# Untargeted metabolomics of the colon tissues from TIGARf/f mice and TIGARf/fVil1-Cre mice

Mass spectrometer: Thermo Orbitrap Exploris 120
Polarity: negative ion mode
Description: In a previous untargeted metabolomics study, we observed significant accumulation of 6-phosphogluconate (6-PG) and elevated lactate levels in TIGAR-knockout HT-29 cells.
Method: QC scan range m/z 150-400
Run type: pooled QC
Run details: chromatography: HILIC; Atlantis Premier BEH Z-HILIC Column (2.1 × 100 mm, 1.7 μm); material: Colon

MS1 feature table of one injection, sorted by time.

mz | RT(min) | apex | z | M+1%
225.9114 | 1.04 | 3.3e3 | - | -
252.1968 | 1.04 | 3.2e3 | - | -
349.0017 | 1.05 | 1.7e4 | - | -
334.9015 | 1.05 | 5.0e3 | - | -
277.9426 | 1.05 | 4.7e3 | - | -
257.0778 | 1.06 | 2.5e4 | - | -
261.0073 | 1.06 | 2.5e4 | - | -
255.2465 | 1.06 | 7.1e3 | - | -
347.9321 | 1.06 | 4.5e3 | - | -
285.2434 | 1.06 | 4.0e3 | - | -
243.0621 | 1.06 | 3.5e3 | - | -
296.9793 | 1.06 | 9.1e3 | - | -
258.9810 | 1.06 | 5.2e3 | - | -
220.9358 | 1.06 | 3.7e3 | - | -
160.9143 | 1.07 | 7.2e3 | - | -
153.9922 | 1.07 | 4.9e3 | - | -
261.9058 | 1.07 | 4.1e3 | - | -
396.1455 | 1.08 | 6.0e3 | - | -
374.9192 | 1.08 | 4.9e3 | - | -
209.9328 | 1.08 | 3.3e3 | - | -
255.2152 | 1.09 | 6.9e3 | - | -
218.0822 | 1.09 | 4.8e3 | - | -
211.9534 | 1.09 | 4.4e3 | - | -
293.9818 | 1.09 | 4.3e3 | - | -
276.9311 | 1.09 | 4.1e3 | - | -
194.0901 | 1.09 | 4.1e3 | - | -
192.9548 | 1.09 | 4.1e3 | - | -
211.0361 | 1.09 | 4.1e3 | - | -
171.8314 | 1.09 | 3.8e3 | - | -
165.0557 | 1.10 | 5.4e3 | - | -
292.0942 | 1.10 | 5.0e3 | - | -
226.9978 | 1.10 | 4.4e3 | - | -
397.2251 | 1.10 | 3.9e3 | - | -
349.8571 | 1.10 | 3.2e3 | - | -
268.0437 | 1.11 | 2.9e4 | - | -
287.0512 | 1.11 | 1.2e4 | - | -
290.0256 | 1.11 | 1.2e4 | - | -
246.9916 | 1.11 | 7.8e3 | - | -
167.0362 | 1.11 | 5.4e3 | - | -
251.1652 | 1.11 | 4.5e3 | - | -
159.0304 | 1.12 | 4.3e3 | - | -
248.9795 | 1.12 | 3.4e3 | - | -
338.9633 | 1.13 | 6.5e3 | - | -
257.9356 | 1.13 | 6.1e3 | - | -
340.9346 | 1.13 | 4.9e3 | - | -
374.8941 | 1.13 | 4.7e3 | - | -
314.8734 | 1.13 | 4.4e3 | - | -
150.9211 | 1.13 | 3.7e3 | - | -
314.9281 | 1.14 | 1.4e4 | - | -
199.9964 | 1.14 | 1.1e4 | - | -
243.9158 | 1.14 | 4.5e3 | - | -
230.9164 | 1.14 | 4.1e3 | - | -
179.0714 | 1.14 | 4.1e3 | - | -
215.1289 | 1.14 | 3.9e3 | - | -
283.2845 | 1.14 | 3.5e3 | - | -
251.1288 | 1.15 | 6.5e3 | - | -
248.1655 | 1.15 | 4.8e3 | - | -
176.0717 | 1.15 | 4.0e3 | - | -
222.9368 | 1.15 | 3.8e3 | - | -
166.0662 | 1.15 | 3.6e3 | - | -
245.1393 | 1.15 | 3.1e3 | - | -
168.9771 | 1.15 | 7.5e3 | - | -
347.9892 | 1.15 | 5.5e3 | - | -
288.8984 | 1.15 | 5.2e3 | - | -
347.8601 | 1.15 | 5.0e3 | - | -
384.9287 | 1.15 | 4.2e3 | - | -
200.9725 | 1.15 | 3.6e3 | - | -
382.9819 | 1.16 | 4.9e3 | - | -
293.9819 | 1.16 | 3.8e3 | - | -
272.8831 | 1.16 | 3.8e3 | - | -
199.9877 | 1.16 | 3.6e3 | - | -
256.9028 | 1.16 | 3.5e3 | - | -
361.8653 | 1.17 | 4.8e3 | - | -
167.1078 | 1.17 | 4.6e3 | - | -
390.8528 | 1.17 | 4.3e3 | - | -
310.1756 | 1.17 | 4.3e3 | - | -
325.3112 | 1.18 | 5.2e3 | - | -
176.8174 | 1.18 | 4.8e3 | - | -
167.0713 | 1.18 | 4.3e3 | - | -
162.9029 | 1.18 | 4.1e3 | - | -
233.9723 | 1.19 | 5.8e3 | - | -
162.9579 | 1.19 | 5.7e3 | - | -
222.9798 | 1.19 | 4.8e3 | - | -
165.8944 | 1.19 | 4.4e3 | - | -
227.1078 | 1.19 | 4.0e3 | - | -
162.9136 | 1.20 | 5.3e3 | - | -
305.8910 | 1.20 | 5.0e3 | - | -
155.0826 | 1.20 | 4.5e3 | - | -
262.0720 | 1.20 | 4.2e3 | - | -
283.2278 | 1.20 | 4.0e3 | - | -
226.8302 | 1.20 | 3.9e3 | - | -
318.2884 | 1.20 | 3.7e3 | - | -
194.0902 | 1.20 | 3.6e3 | - | -
168.0310 | 1.20 | 3.6e3 | - | -
285.2071 | 1.21 | 1.2e4 | - | -
371.9044 | 1.21 | 6.3e3 | - | -
177.0921 | 1.21 | 5.8e3 | - | -
224.9787 | 1.21 | 4.2e3 | - | -
238.1812 | 1.21 | 3.7e3 | - | -
385.0125 | 1.22 | 4.5e3 | - | -
155.8742 | 1.22 | 4.1e3 | - | -
218.1674 | 1.22 | 3.8e3 | - | -
240.0593 | 1.22 | 3.7e3 | - | -
184.1424 | 1.22 | 3.5e3 | - | -
245.1394 | 1.23 | 4.0e3 | - | -
220.1789 | 1.23 | 3.3e3 | - | -
279.9175 | 1.24 | 9.1e3 | - | -
267.0928 | 1.24 | 6.8e3 | - | -
302.0660 | 1.24 | 6.0e3 | - | -
222.1580 | 1.24 | 5.1e3 | - | -
264.1592 | 1.24 | 3.3e3 | - | -
248.9794 | 1.24 | 3.2e3 | - | -
172.0979 | 1.25 | 6.8e3 | - | -
341.1784 | 1.25 | 4.7e3 | - | -
270.2072 | 1.25 | 4.4e3 | - | -
211.1532 | 1.25 | 4.1e3 | - | -
239.9127 | 1.25 | 3.8e3 | - | -
169.0505 | 1.25 | 3.5e3 | - | -
344.9294 | 1.25 | 3.2e3 | - | -
259.9085 | 1.26 | 4.6e3 | - | -
177.9055 | 1.26 | 4.2e3 | - | -
151.0262 | 1.26 | 3.7e3 | - | -
299.0263 | 1.26 | 3.6e3 | - | -
174.0018 | 1.26 | 3.5e3 | - | -
170.9853 | 1.26 | 3.2e3 | - | -
206.1550 | 1.26 | 5.1e3 | - | -
240.1605 | 1.26 | 5.0e3 | - | -
194.0823 | 1.26 | 4.3e3 | - | -
238.9481 | 1.26 | 4.3e3 | - | -
306.0619 | 1.26 | 4.0e3 | - | -
244.9610 | 1.26 | 3.7e3 | - | -
285.2435 | 1.26 | 3.5e3 | - | -
153.0306 | 1.26 | 3.3e3 | - | -
283.1915 | 1.27 | 6.4e3 | - | -
225.1117 | 1.27 | 5.0e3 | - | -
201.1133 | 1.27 | 4.4e3 | - | -
264.8802 | 1.27 | 4.2e3 | - | -
242.9202 | 1.27 | 4.0e3 | - | -
195.0773 | 1.27 | 3.7e3 | - | -
200.9725 | 1.27 | 3.5e3 | - | -
385.9603 | 1.27 | 3.2e3 | - | -
255.2153 | 1.28 | 6.2e3 | - | -
304.9397 | 1.28 | 4.9e3 | - | -
153.0922 | 1.28 | 4.6e3 | - | -
277.9427 | 1.28 | 4.4e3 | - | -
204.0693 | 1.28 | 4.2e3 | - | -
271.1916 | 1.28 | 3.7e3 | - | -
222.9368 | 1.28 | 3.6e3 | - | -
168.9817 | 1.29 | 2.3e4 | - | -
321.1010 | 1.29 | 5.2e3 | - | -
218.9763 | 1.29 | 5.1e3 | - | -
295.8385 | 1.29 | 4.2e3 | - | -
168.9733 | 1.29 | 3.8e3 | - | -
215.1289 | 1.29 | 3.5e3 | - | -
386.9423 | 1.29 | 3.4e3 | - | -
198.9907 | 1.30 | 7.3e3 | - | -
166.0662 | 1.30 | 3.3e3 | - | -
225.1860 | 1.31 | 4.4e3 | - | -
256.9028 | 1.31 | 3.4e3 | - | -
169.0018 | 1.32 | 6.3e3 | - | -
220.1469 | 1.32 | 4.4e3 | - | -
293.9819 | 1.32 | 3.8e3 | - | -
393.9787 | 1.32 | 3.7e3 | - | -
185.1120 | 1.32 | 3.6e3 | - | -
211.0362 | 1.33 | 3.5e3 | - | -
243.1604 | 1.33 | 3.3e3 | - | -
316.7390 | 1.34 | 1.2e4 | - | -
194.0128 | 1.34 | 5.8e3 | - | -
179.0714 | 1.34 | 4.6e3 | - | -
169.9822 | 1.34 | 4.4e3 | - | -
383.9831 | 1.34 | 3.9e3 | - | -
367.3574 | 1.34 | 3.9e3 | - | -
173.0819 | 1.34 | 3.3e3 | - | -
364.8943 | 1.34 | 3.2e3 | - | -
318.7371 | 1.35 | 5.7e3 | - | -
158.0348 | 1.35 | 4.0e3 | - | -
181.0870 | 1.35 | 3.4e3 | - | -
202.1083 | 1.36 | 7.6e3 | - | -
220.1789 | 1.36 | 3.9e3 | - | -
217.0657 | 1.36 | 3.8e3 | - | -
168.0310 | 1.36 | 3.5e3 | - | -
238.9480 | 1.36 | 4.9e3 | - | -
211.0974 | 1.36 | 4.6e3 | - | -
155.8742 | 1.36 | 4.1e3 | - | -
211.9789 | 1.37 | 6.3e3 | - | -
237.1086 | 1.37 | 4.5e3 | - | -
215.1651 | 1.37 | 3.4e3 | - | -
304.2363 | 1.38 | 4.2e3 | - | -
196.9108 | 1.38 | 4.1e3 | - | -
301.0209 | 1.39 | 2.4e4 | - | -
182.0459 | 1.39 | 2.0e4 | - | -
370.9738 | 1.39 | 1.8e4 | - | -
323.0028 | 1.39 | 1.6e4 | - | -
385.9971 | 1.39 | 1.4e4 | - | -
344.0132 | 1.39 | 1.3e4 | - | -
164.0352 | 1.39 | 7.2e3 | - | -
322.9893 | 1.39 | 6.1e3 | - | -
159.0306 | 1.39 | 5.6e3 | - | -
167.0713 | 1.39 | 4.9e3 | - | -
162.9029 | 1.39 | 4.1e3 | - | -
189.0667 | 1.39 | 4.0e3 | - | -
350.0212 | 1.40 | 2.8e4 | - | -
188.0716 | 1.40 | 2.3e4 | - | -
193.0228 | 1.40 | 1.7e4 | - | -
363.0205 | 1.40 | 1.0e4 | - | -
303.0177 | 1.40 | 8.0e3 | - | -
176.0354 | 1.40 | 4.1e3 | - | -
257.2122 | 1.40 | 3.7e3 | - | -
299.0260 | 1.41 | 4.3e3 | - | -
248.1656 | 1.41 | 3.7e3 | - | -
214.9717 | 1.42 | 2.9e4 | - | -
307.0037 | 1.42 | 2.2e4 | - | -
298.9716 | 1.42 | 2.1e4 | - | -
301.9462 | 1.42 | 2.1e4 | - | -
336.9935 | 1.42 | 2.0e4 | - | -
339.9671 | 1.42 | 1.6e4 | - | -
384.9274 | 1.42 | 1.6e4 | - | -
272.9304 | 1.42 | 1.6e4 | - | -
381.9517 | 1.42 | 1.6e4 | - | -
194.9873 | 1.42 | 1.2e4 | - | -
274.9274 | 1.42 | 1.1e4 | - | -
342.9417 | 1.42 | 1.1e4 | - | -
253.9464 | 1.42 | 8.2e3 | - | -
251.9699 | 1.42 | 7.5e3 | - | -
232.9992 | 1.42 | 6.6e3 | - | -
397.0052 | 1.42 | 6.4e3 | - | -
277.9671 | 1.42 | 5.6e3 | - | -
197.9938 | 1.42 | 5.2e3 | - | -
226.8302 | 1.42 | 4.1e3 | - | -
226.1449 | 1.44 | 4.0e3 | - | -
200.1736 | 1.45 | 4.9e3 | - | -
228.0184 | 1.45 | 3.8e3 | - | -
262.9551 | 1.45 | 3.6e3 | - | -
162.9310 | 1.45 | 3.6e3 | - | -
336.9099 | 1.45 | 2.6e4 | - | -
358.9456 | 1.45 | 2.5e4 | - | -
358.8908 | 1.45 | 1.1e4 | - | -
345.0147 | 1.45 | 9.9e3 | - | -
360.9450 | 1.45 | 9.2e3 | - | -
304.9397 | 1.45 | 5.5e3 | - | -
382.9820 | 1.45 | 5.4e3 | - | -
252.8986 | 1.45 | 5.3e3 | - | -
374.9193 | 1.45 | 5.0e3 | - | -
255.2466 | 1.45 | 4.7e3 | - | -
277.9427 | 1.45 | 4.6e3 | - | -
201.1134 | 1.45 | 4.5e3 | - | -
289.9482 | 1.46 | 5.1e3 | - | -
272.8831 | 1.46 | 4.7e3 | - | -
340.9347 | 1.46 | 4.3e3 | - | -
158.0349 | 1.46 | 4.3e3 | - | -
181.0094 | 1.46 | 4.1e3 | - | -
310.8889 | 1.46 | 3.9e3 | - | -
155.0826 | 1.46 | 3.9e3 | - | -
305.8912 | 1.46 | 3.2e3 | - | -
154.0873 | 1.47 | 4.4e3 | - | -
170.9853 | 1.47 | 4.2e3 | - | -
385.0127 | 1.47 | 4.0e3 | - | -
259.9086 | 1.47 | 3.6e3 | - | -
271.1916 | 1.48 | 1.2e4 | - | -
154.0510 | 1.48 | 5.3e3 | - | -
158.9100 | 1.48 | 4.5e3 | - | -
270.2074 | 1.48 | 3.2e3 | - | -
255.2506 | 1.49 | 5.9e3 | - | -
278.9975 | 1.49 | 4.4e3 | - | -
169.0048 | 1.49 | 4.3e3 | - | -
192.0667 | 1.49 | 4.2e3 | - | -
257.9357 | 1.49 | 3.5e3 | - | -
159.0662 | 1.49 | 3.5e3 | - | -
194.0823 | 1.49 | 3.5e3 | - | -
248.1656 | 1.49 | 3.5e3 | - | -
182.9875 | 1.49 | 3.5e3 | - | -
283.2846 | 1.49 | 3.2e3 | - | -
168.9813 | 1.50 | 2.2e4 | 1 | 16
280.1553 | 1.50 | 5.1e3 | - | -
391.2850 | 1.50 | 4.3e3 | - | -
182.9640 | 1.51 | 3.4e3 | - | -
220.1470 | 1.52 | 4.1e3 | - | -
299.0263 | 1.52 | 3.3e3 | - | -
342.9793 | 1.53 | 6.1e3 | - | -
264.1591 | 1.53 | 4.3e3 | - | -
215.1652 | 1.53 | 3.6e3 | - | -
172.0979 | 1.54 | 7.3e3 | - | -
228.9690 | 1.55 | 2.8e4 | - | -
218.1675 | 1.55 | 3.9e3 | - | -
173.0819 | 1.55 | 3.7e3 | - | -
254.1760 | 1.55 | 3.6e3 | - | -
216.0490 | 1.56 | 1.1e4 | - | -
295.8386 | 1.57 | 4.5e3 | - | -
227.1078 | 1.57 | 3.5e3 | - | -
189.0668 | 1.57 | 3.5e3 | - | -
208.1191 | 1.58 | 5.6e3 | - | -
225.1860 | 1.58 | 3.8e3 | - | -
236.9526 | 1.58 | 3.3e3 | - | -
197.9064 | 1.59 | 8.8e3 | - | -
190.8592 | 1.59 | 5.0e3 | - | -
161.8846 | 1.59 | 5.0e3 | - | -
347.9892 | 1.59 | 4.8e3 | - | -
317.1065 | 1.59 | 3.9e3 | - | -
219.8752 | 1.59 | 3.5e3 | - | -
192.8562 | 1.59 | 3.4e3 | - | -
233.1031 | 1.60 | 6.7e3 | - | -
162.0308 | 1.60 | 3.7e3 | - | -
256.9342 | 1.61 | 4.0e3 | - | -
241.9226 | 1.61 | 3.6e3 | - | -
232.9843 | 1.61 | 3.5e3 | - | -
176.0353 | 1.61 | 3.3e3 | - | -
158.0823 | 1.62 | 7.1e3 | - | -
374.8942 | 1.62 | 3.7e3 | - | -
254.1397 | 1.62 | 3.3e3 | - | -
168.1476 | 1.62 | 3.3e3 | - | -
393.9788 | 1.63 | 3.5e3 | - | -
226.9968 | 1.64 | 1.7e4 | - | -
254.0153 | 1.64 | 9.1e3 | - | -
245.0070 | 1.64 | 4.5e3 | - | -
153.0670 | 1.64 | 3.7e3 | - | -
245.1395 | 1.64 | 3.4e3 | - | -
290.9448 | 1.66 | 9.7e3 | - | -
228.9934 | 1.66 | 4.6e3 | - | -
162.0422 | 1.66 | 4.1e3 | - | -
191.1078 | 1.66 | 4.0e3 | - | -
187.0974 | 1.67 | 1.1e4 | - | -
218.0822 | 1.67 | 5.4e3 | - | -
213.1134 | 1.67 | 4.0e3 | - | -
304.9398 | 1.67 | 3.5e3 | - | -
179.0714 | 1.68 | 4.1e3 | - | -
307.0855 | 1.68 | 3.5e3 | - | -
305.8910 | 1.69 | 4.3e3 | - | -
236.9919 | 1.70 | 1.0e4 | - | -
217.0166 | 1.70 | 3.7e3 | - | -
195.0664 | 1.71 | 1.0e4 | - | -
169.0506 | 1.71 | 3.4e3 | - | -
310.9720 | 1.72 | 8.9e3 | - | -
255.2153 | 1.72 | 4.9e3 | - | -
170.9853 | 1.72 | 3.9e3 | - | -
218.1675 | 1.72 | 3.5e3 | - | -
386.9420 | 1.72 | 3.3e3 | - | -
262.0721 | 1.72 | 3.2e3 | - | -
190.0544 | 1.72 | 9.7e3 | - | -
168.9989 | 1.74 | 1.4e4 | - | -
178.0509 | 1.74 | 7.5e3 | - | -
293.9819 | 1.74 | 4.1e3 | - | -
226.1450 | 1.74 | 3.5e3 | - | -
391.2850 | 1.74 | 3.3e3 | - | -
272.8591 | 1.74 | 3.2e3 | - | -
167.0462 | 1.75 | 4.0e3 | - | -
176.0353 | 1.75 | 3.1e3 | - | -
168.9809 | 1.76 | 1.8e4 | - | -
364.9785 | 1.76 | 4.2e3 | - | -
196.9109 | 1.77 | 4.4e3 | - | -
217.0163 | 1.77 | 4.0e3 | - | -
181.0095 | 1.77 | 3.5e3 | - | -
208.9847 | 1.79 | 6.2e3 | - | -
309.2797 | 1.79 | 4.1e3 | - | -
222.1581 | 1.79 | 4.1e3 | - | -
185.0105 | 1.79 | 3.8e3 | - | -
173.0080 | 1.80 | 2.9e4 | - | -
255.0112 | 1.80 | 2.3e4 | - | -
342.9625 | 1.80 | 1.6e4 | - | -
257.9857 | 1.80 | 9.8e3 | - | -
150.0182 | 1.80 | 8.6e3 | - | -
196.0112 | 1.80 | 8.2e3 | - | -
315.9442 | 1.80 | 7.4e3 | - | -
352.9875 | 1.80 | 6.7e3 | - | -
233.0290 | 1.80 | 6.3e3 | - | -
167.0209 | 1.80 | 6.2e3 | - | -
248.9246 | 1.80 | 5.6e3 | - | -
237.0003 | 1.80 | 5.3e3 | - | -
392.1190 | 1.80 | 5.3e3 | - | -
272.2311 | 1.80 | 3.3e3 | - | -
206.9746 | 1.81 | 8.5e3 | - | -
300.1815 | 1.81 | 4.4e3 | - | -
258.9812 | 1.81 | 3.4e3 | - | -
270.2073 | 1.81 | 3.2e3 | - | -
237.1086 | 1.81 | 3.2e3 | - | -
249.9768 | 1.82 | 4.6e3 | - | -
220.1469 | 1.82 | 4.3e3 | - | -
179.0460 | 1.82 | 3.2e3 | - | -
180.0333 | 1.83 | 1.8e4 | - | -
165.0558 | 1.83 | 1.2e4 | - | -
284.9904 | 1.83 | 4.4e3 | - | -
194.0902 | 1.83 | 3.6e3 | - | -
257.1758 | 1.83 | 2.3e4 | 1 | 16
187.0377 | 1.83 | 3.9e3 | - | -
169.0478 | 1.85 | 1.1e4 | - | -
255.2465 | 1.85 | 4.3e3 | - | -
172.0228 | 1.85 | 3.4e3 | - | -
356.9784 | 1.86 | 8.4e3 | - | -
274.9761 | 1.86 | 6.2e3 | - | -
257.2121 | 1.86 | 3.3e3 | - | -
180.9235 | 1.87 | 2.0e4 | - | -
169.0019 | 1.87 | 5.0e3 | - | -
241.9226 | 1.87 | 3.7e3 | - | -
188.9854 | 1.87 | 3.6e3 | - | -
186.1136 | 1.88 | 1.2e4 | - | -
211.9195 | 1.88 | 9.4e3 | - | -
211.0361 | 1.88 | 3.9e3 | - | -
215.1652 | 1.88 | 3.4e3 | - | -
277.1811 | 1.88 | 3.2e3 | - | -
283.0684 | 1.89 | 1.3e4 | - | -
209.0044 | 1.89 | 1.1e4 | - | -
